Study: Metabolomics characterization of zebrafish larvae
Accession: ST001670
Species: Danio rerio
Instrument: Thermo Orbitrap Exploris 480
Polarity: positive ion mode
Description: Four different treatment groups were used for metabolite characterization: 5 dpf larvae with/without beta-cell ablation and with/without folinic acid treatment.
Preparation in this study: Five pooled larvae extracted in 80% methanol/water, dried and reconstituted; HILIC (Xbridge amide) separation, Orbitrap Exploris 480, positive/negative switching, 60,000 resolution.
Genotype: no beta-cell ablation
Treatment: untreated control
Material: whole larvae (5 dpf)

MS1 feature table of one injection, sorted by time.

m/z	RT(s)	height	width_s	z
116.071	473	2.6e5	14	-
101.017	473	1.3e5	14	-
122.081	473	1.2e5	15	-
174.087	473	1.1e5	14	-
335.146	473	1.0e5	5	-
264.090	473	9.0e4	8	-
266.123	474	5.9e5	5	1
360.150	474	4.4e5	5	1
365.106	474	2.4e5	5	1
112.051	474	1.2e5	16	-
248.113	474	1.1e5	5	-
166.072	474	1.0e5	18	-
223.054	474	9.8e4	13	-
156.068	474	3.4e5	3	-
460.240	474	3.2e5	5	1
343.124	474	2.8e5	5	-
302.135	474	1.1e5	5	-
325.114	474	1.0e5	5	-
835.382	474	1.0e5	5	-
310.176	475	4.2e5	8	1
369.061	475	3.9e5	19	1
286.140	475	2.6e5	6	1
244.140	475	2.0e5	6	-
305.027	475	1.0e5	5	-
375.199	475	8.7e4	4	-
157.074	476	4.6e5	14	-
373.208	476	2.1e5	5	-
216.134	476	2.1e5	5	-
393.250	476	1.7e5	6	-
303.031	476	1.6e5	7	-
361.183	476	1.5e5	7	-
175.144	476	1.0e5	16	-
170.092	476	7.7e5	10	1
111.055	476	6.9e5	10	1
364.703	476	6.4e5	7	2
108.056	476	3.7e5	11	-
294.181	476	3.0e5	6	1
408.231	476	2.1e5	8	-
246.206	476	1.6e5	14	1
152.057	476	1.5e5	40	-
319.162	476	9.1e4	8	-
270.648	476	9.0e4	5	-
320.184	477	5.8e5	5	-
252.109	477	2.2e5	12	-
270.100	477	1.5e5	5	-
280.128	477	1.5e5	5	-
213.098	477	1.3e5	6	-
319.180	477	1.1e5	5	-
338.145	478	2.8e5	5	1
339.176	478	2.5e5	5	-
351.176	478	2.2e5	5	1
371.187	478	1.8e5	6	-
165.088	478	1.8e5	13	-
387.199	478	1.8e5	6	-
280.139	478	3.9e5	6	1
377.146	478	1.6e5	6	-
135.102	478	1.4e5	102	-
391.193	478	1.4e5	6	-
130.097	478	1.1e5	13	-
289.180	479	1.2e5	5	-
290.184	480	6.2e5	5	-
340.198	480	3.4e5	5	1
238.067	481	1.2e5	17	-
114.066	481	5.4e5	8	-
359.168	481	1.4e5	5	-
305.229	481	1.3e5	5	-
275.164	482	1.0e5	6	-
104.099	482	9.4e4	13	-
284.122	483	1.6e5	8	1
338.183	483	9.1e4	5	-
243.074	483	8.7e4	8	-
104.102	483	2.9e5	8	-
81.045	484	6.3e5	10	-
640.403	484	1.4e5	6	1
268.104	485	2.5e5	22	1
229.058	485	1.2e5	6	-
340.140	485	9.2e4	7	-
306.160	486	9.9e4	5	-
385.726	487	1.9e5	7	2
230.158	487	1.9e5	5	-
241.130	487	5.7e5	6	1
116.107	487	4.0e5	4	-
105.104	487	2.4e5	14	-
261.200	487	1.6e5	6	-
276.192	489	1.8e5	5	-
540.263	489	1.4e5	5	-
289.162	489	1.3e5	6	-
207.207	489	1.0e5	9	-
416.420	489	9.2e4	8	-
261.156	489	1.8e5	7	-
209.059	489	9.4e4	5	-
81.045	490	5.6e5	8	-
145.097	491	1.1e5	5	-
104.112	492	4.7e5	14	1
205.118	492	1.2e5	6	-
310.176	492	1.2e5	5	1
290.183	492	1.1e5	7	-
104.110	492	4.6e5	15	1
237.090	492	2.3e5	8	1
148.133	492	1.6e5	15	-
98.071	492	1.2e5	4	-
116.107	493	7.5e5	7	1
245.057	493	5.1e5	9	1
269.093	493	4.6e5	8	-
249.107	493	2.4e5	6	-
245.105	493	1.7e5	8	-
278.994	493	1.4e5	8	-
222.102	494	5.9e5	7	-
239.150	494	3.8e5	9	1
198.114	494	2.1e5	7	-
199.123	494	1.4e5	7	-
182.110	494	1.2e5	6	-
263.106	494	9.0e4	10	-
276.167	494	1.6e5	7	-
182.097	494	9.9e4	6	-
81.045	495	5.1e5	4	1
368.064	495	4.6e5	8	-
242.642	495	2.4e5	5	2
248.161	495	2.1e5	6	1
401.062	495	9.4e4	7	-
110.071	496	8.0e5	6	-
484.277	496	1.1e5	6	1
116.107	496	6.3e5	7	-
81.045	498	4.5e5	8	-
104.103	498	2.0e5	4	-
156.070	498	1.9e5	6	-
290.209	498	1.3e5	6	-
156.069	499	1.5e5	9	-
90.091	500	2.0e5	22	-
708.336	500	1.6e5	5	-
279.157	500	1.4e5	13	1
428.262	501	5.2e5	6	1
234.145	501	3.2e5	6	1
401.106	501	2.7e5	6	1
214.634	501	1.6e5	6	2
415.122	501	9.7e4	6	-
204.134	502	5.7e5	44	1
178.059	502	4.4e5	60	-
190.144	502	2.8e5	44	1
104.992	503	1.7e5	12	-
129.102	503	8.2e5	6	1
114.066	503	4.5e5	18	-
105.110	504	6.0e5	7	-
257.197	504	2.5e5	5	1
275.172	504	2.0e5	6	1
103.087	505	1.4e5	9	-
246.181	506	4.4e5	9	1
81.045	508	3.8e5	10	-
134.117	508	1.1e5	11	-
82.052	509	1.1e5	6	-
276.167	510	7.7e5	6	1
176.164	510	1.8e5	9	1
177.135	510	2.7e5	17	1
215.125	511	2.0e5	16	-
200.041	512	9.7e4	41	-
246.156	515	5.9e5	7	1
242.208	515	4.1e5	10	-
164.128	516	5.9e5	8	1
142.948	516	1.3e5	41	-
98.071	516	1.2e5	5	-
248.161	517	4.9e5	6	1
262.151	517	4.2e5	6	1
74.096	517	1.6e5	19	-
104.071	517	1.2e5	12	-
82.052	518	9.4e4	11	-
232.140	519	3.9e5	6	1
272.172	519	1.2e5	24	-
289.162	521	3.5e5	6	1
104.992	521	2.4e5	18	-
218.150	522	2.4e5	6	1
275.171	522	2.2e5	6	1
77.091	522	1.7e5	5	-
81.045	522	3.4e5	15	-
114.091	522	9.6e4	89	-
100.076	523	2.7e5	4	-
137.125	524	3.9e5	10	-
161.114	524	3.3e5	9	-
138.135	524	3.1e5	11	-
77.091	524	1.7e5	8	-
120.105	524	1.2e5	9	-
234.145	524	2.6e5	7	1
244.166	525	4.0e5	17	1
261.156	528	1.7e5	7	1
100.112	528	1.3e5	51	-
100.076	529	5.3e5	8	1
170.081	529	1.5e5	82	-
104.992	529	2.6e5	17	-
139.135	529	1.4e5	6	-
186.995	529	9.7e4	42	-
194.118	531	1.3e5	42	-
130.097	532	2.8e5	29	-
111.055	532	1.9e5	18	-
160.108	533	2.5e5	9	-
158.012	533	1.5e5	65	-
246.206	533	1.2e5	34	-
175.119	533	1.0e5	26	-
110.071	534	4.1e5	25	-
106.086	534	3.8e5	8	-
198.087	534	9.7e4	24	-
156.068	534	8.9e4	14	-
114.066	534	4.7e5	27	-
74.096	534	1.6e5	21	-
136.062	535	1.6e5	26	-
118.086	536	7.8e5	43	-
85.076	538	2.5e5	24	-
72.081	538	1.9e5	15	-
343.234	539	1.4e5	6	1
246.156	540	8.1e5	5	1
218.150	540	3.8e5	6	1
89.107	540	1.3e5	14	-
158.922	540	1.2e5	5	-
187.108	540	9.0e4	9	-
144.927	540	9.0e4	4	-
192.123	540	1.8e5	11	1
284.172	540	9.6e4	5	-
122.924	541	7.3e5	2	-
202.969	541	1.8e5	4	-
196.878	541	1.8e5	5	-
78.956	541	1.5e5	4	-
120.966	542	3.7e5	9	-
300.946	542	1.8e5	5	-
162.900	542	1.3e5	4	-
250.808	542	1.4e5	7	-
194.033	543	3.2e5	11	-
274.910	543	2.5e5	4	-
330.819	543	1.4e5	8	-
454.832	544	1.3e5	3	-
233.987	544	9.4e4	5	-
214.850	544	4.1e5	20	-
280.950	544	1.2e5	5	-
176.885	544	1.1e5	3	-
138.919	544	9.9e4	6	-
109.917	545	4.4e5	3	-
408.806	545	4.1e5	18	-
294.929	545	2.6e5	21	-
532.825	545	1.6e5	3	-
348.785	545	1.6e5	5	-
554.768	545	1.5e5	4	-
694.811	545	1.3e5	4	-
282.980	545	1.1e5	6	-
178.869	545	1.1e5	5	-
231.988	546	5.3e5	21	-
360.812	546	2.3e5	18	-
82.052	546	1.1e5	23	-
653.748	546	1.1e5	3	-
288.889	546	1.0e5	7	-
306.861	546	6.8e5	13	-
206.886	546	6.4e5	12	-
690.771	546	3.0e5	12	-
506.783	546	2.3e5	16	-
278.866	546	2.3e5	9	-
96.925	546	2.2e5	20	-
320.858	546	1.7e5	5	-
290.847	546	1.7e5	4	-
208.884	546	1.7e5	5	-
276.868	547	7.6e5	19	-
502.815	547	4.4e5	13	-
456.791	547	3.1e5	18	-
410.804	547	2.2e5	12	-
373.833	547	1.8e5	16	-
710.746	547	1.5e5	4	-
125.918	547	1.5e5	3	-
690.275	547	1.2e5	5	-
123.920	548	8.1e5	16	-
79.990	548	4.1e5	13	-
786.758	548	3.0e5	8	-
752.721	548	2.7e5	14	-
836.738	548	2.5e5	8	-
848.700	548	2.3e5	17	-
83.223	548	1.6e5	8	-
472.823	548	1.6e5	14	-
683.762	548	1.5e5	8	-
833.755	548	1.4e5	3	-
844.743	548	1.2e5	9	-
390.858	548	1.2e5	6	-
574.876	548	1.2e5	9	-
402.840	548	6.9e5	11	-
794.749	548	6.8e5	9	1
472.804	548	5.4e5	17	-
121.923	548	4.9e5	13	-
689.773	548	4.1e5	10	-
596.836	548	4.1e5	11	-
652.745	548	4.0e5	17	-
744.773	548	3.7e5	6	-
694.800	548	3.3e5	8	-
807.764	548	3.0e5	7	-
858.749	548	3.0e5	5	1
80.534	548	3.0e5	8	-
841.761	548	2.9e5	8	1
317.877	548	2.7e5	7	-
731.754	548	2.2e5	6	-
762.763	548	2.0e5	9	-
670.853	548	2.0e5	12	-
866.710	548	1.9e5	12	-
80.756	548	1.8e5	3	-
816.272	548	1.7e5	5	2
376.826	548	1.7e5	16	-
312.827	548	1.7e5	15	-
864.761	548	1.6e5	5	2
627.862	548	1.5e5	6	-
746.270	548	1.4e5	8	-
743.285	548	1.3e5	4	-
471.809	548	1.3e5	7	-
753.763	548	1.1e5	9	-
132.214	548	1.1e5	6	-
420.852	549	7.0e5	9	-
609.810	549	6.1e5	7	-
140.936	549	5.8e5	13	-
486.838	549	5.5e5	17	-
812.761	549	5.3e5	7	-
83.224	549	4.0e5	9	-
511.833	549	3.9e5	4	-
192.907	549	3.9e5	18	-
498.859	549	3.7e5	21	-
892.726	549	2.9e5	10	1
654.744	549	2.9e5	11	-
687.789	549	2.9e5	11	-
319.874	549	2.9e5	6	-
221.897	549	2.8e5	10	-
334.919	549	2.8e5	10	-
736.778	549	2.7e5	9	-
664.790	549	2.7e5	6	-
604.760	549	2.6e5	11	-
572.877	549	2.6e5	15	-
586.813	549	2.4e5	11	-
766.282	549	2.4e5	7	2
329.966	549	2.2e5	11	-
784.767	549	2.0e5	9	-
291.887	549	1.8e5	18	-
815.271	549	1.7e5	5	-
758.275	549	1.7e5	5	-
814.722	549	1.7e5	5	-
595.795	549	1.7e5	8	-
794.269	549	1.6e5	4	-
765.284	549	1.6e5	4	-
716.784	549	1.6e5	5	2
107.719	549	1.5e5	5	-
91.421	549	1.5e5	5	-
781.741	549	1.5e5	11	-
446.762	549	1.4e5	7	-
850.245	549	1.4e5	5	2
882.743	549	1.4e5	7	-
602.791	549	1.4e5	13	-
77.927	549	1.4e5	13	-
83.724	549	1.3e5	11	-
856.254	549	1.2e5	5	-
112.896	549	1.2e5	19	-
504.814	549	1.2e5	5	-
78.977	549	8.7e4	5	-
518.830	550	8.0e5	8	-
714.784	550	5.8e5	9	-
695.781	550	5.4e5	9	-
404.838	550	3.7e5	11	-
534.844	550	3.7e5	6	-
742.787	550	3.2e5	7	1
413.856	550	2.8e5	5	-
334.866	550	2.6e5	8	-
785.766	550	2.3e5	9	-
735.777	550	1.9e5	9	-
316.908	550	1.7e5	8	-
767.781	550	1.6e5	4	-
584.781	550	1.5e5	7	-
70.092	550	1.2e5	3	-
788.252	550	1.1e5	5	-
226.151	550	9.5e4	10	-
862.715	550	7.1e5	8	1
708.828	550	5.1e5	12	-
688.774	550	4.7e5	7	-
745.769	550	4.4e5	9	-
611.808	550	4.1e5	7	-
806.807	550	3.7e5	7	-
746.768	550	3.6e5	9	-
843.742	550	3.4e5	7	-
861.732	550	3.2e5	4	-
805.765	550	3.0e5	7	-
686.788	550	3.0e5	7	-
693.799	550	3.0e5	7	-
834.755	550	2.9e5	9	-
236.900	550	2.9e5	11	-
662.793	550	2.8e5	10	-
737.764	550	2.4e5	10	2
570.781	550	2.4e5	13	-
787.751	550	2.3e5	10	-
850.697	550	2.1e5	15	-
436.866	550	2.1e5	9	-
177.879	550	1.8e5	20	-
516.869	550	1.8e5	3	-
695.298	550	1.8e5	7	-
697.282	550	1.8e5	7	-
809.264	550	1.7e5	8	-
682.761	550	1.7e5	13	-
828.734	550	1.7e5	6	-
702.737	550	1.5e5	14	-
684.788	550	1.5e5	13	-
779.750	550	1.4e5	9	-
860.739	550	1.1e5	7	-
221.905	551	6.0e5	14	1
533.849	551	4.4e5	6	-
738.761	551	4.4e5	9	1
710.827	551	4.3e5	9	-
